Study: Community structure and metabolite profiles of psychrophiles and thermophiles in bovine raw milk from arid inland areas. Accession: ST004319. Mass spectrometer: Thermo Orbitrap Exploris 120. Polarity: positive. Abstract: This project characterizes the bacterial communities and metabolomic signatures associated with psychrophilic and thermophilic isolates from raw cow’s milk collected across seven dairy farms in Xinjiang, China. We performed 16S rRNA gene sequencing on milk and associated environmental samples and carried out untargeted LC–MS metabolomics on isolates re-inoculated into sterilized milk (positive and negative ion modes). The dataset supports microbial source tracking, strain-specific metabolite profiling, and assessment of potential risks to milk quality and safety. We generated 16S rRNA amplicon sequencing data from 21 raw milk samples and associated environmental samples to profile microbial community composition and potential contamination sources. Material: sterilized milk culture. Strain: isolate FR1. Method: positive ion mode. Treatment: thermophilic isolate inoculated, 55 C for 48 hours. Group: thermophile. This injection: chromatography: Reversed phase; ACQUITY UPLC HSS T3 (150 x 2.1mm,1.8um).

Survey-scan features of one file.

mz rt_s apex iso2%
575.505 408 7.6e5 -
640.938 408 7.0e5 -
534.886 408 3.6e5 -
399.267 408 3.1e5 -
668.180 408 2.7e5 -
451.319 408 2.3e5 -
675.493 408 2.0e5 -
396.421 408 1.7e5 -
548.855 409 5.2e5 -
332.735 409 5.2e5 -
376.205 409 3.4e5 -
594.160 409 2.8e5 -
421.250 409 2.4e5 -
152.995 409 2.3e5 -
852.209 409 2.2e5 -
537.364 409 1.9e5 -
623.252 409 1.8e5 -
604.077 409 1.8e5 -
540.449 409 1.7e5 -
383.710 409 1.7e5 -
640.626 409 6.2e5 -
175.016 409 5.9e5 -
512.417 409 4.7e5 -
789.618 409 4.2e5 -
517.373 409 2.7e5 -
407.348 409 2.2e5 -
438.381 409 2.1e5 -
716.523 409 7.3e5 -
559.519 409 3.1e5 -
512.873 409 3.0e5 -
195.123 409 2.2e5 -
784.581 409 2.2e5 -
273.263 409 1.9e5 -
359.242 409 1.7e5 -
399.348 409 1.4e5 -
324.327 410 7.4e5 -
343.149 410 2.6e5 -
574.726 410 2.3e5 -
428.804 410 1.9e5 -
423.275 410 1.7e5 -
214.217 410 7.2e5 -
526.841 410 6.9e5 -
537.537 410 3.4e5 -
862.033 410 2.5e5 -
482.407 410 2.3e5 -
641.941 410 2.0e5 -
529.318 410 1.9e5 -
352.250 410 1.7e5 -
469.426 410 1.7e5 -
547.381 410 1.5e5 -
543.400 410 7.3e5 -
521.386 410 6.8e5 -
235.170 410 5.1e5 -
787.606 410 3.3e5 -
901.668 410 3.1e5 -
756.035 410 2.8e5 -
515.851 410 2.0e5 -
824.541 410 2.0e5 -
406.331 410 1.6e5 -
138.996 410 1.6e5 -
180.990 410 1.4e5 -
487.325 410 1.4e5 -
321.168 410 2.5e5 -
273.168 410 1.9e5 -
481.463 410 1.9e5 -
398.844 410 1.7e5 -
401.221 410 1.5e5 -
316.285 410 1.4e5 -
215.126 410 1.3e5 -
638.461 411 5.9e5 -
834.617 411 4.4e5 -
507.305 411 3.3e5 -
652.775 411 2.7e5 -
943.643 411 2.5e5 -
619.928 411 2.0e5 -
986.665 411 2.0e5 -
615.141 411 1.5e5 -
283.264 411 4.7e5 -
382.442 411 4.5e5 -
426.468 411 3.7e5 -
638.100 411 3.1e5 -
780.517 411 2.6e5 -
340.395 411 2.5e5 -
901.641 411 2.3e5 -
257.268 411 2.1e5 -
172.957 411 1.9e5 -
545.340 411 1.8e5 -
130.534 411 1.8e5 -
471.823 411 1.7e5 -
546.490 411 1.7e5 -
409.385 411 1.3e5 -
916.790 411 1.2e5 -
354.250 411 3.4e5 -
441.192 411 2.2e5 -
207.018 411 1.6e5 -
111.969 411 1.5e5 -
942.640 412 5.2e5 -
577.521 412 4.2e5 -
485.292 412 3.8e5 -
118.528 412 3.7e5 -
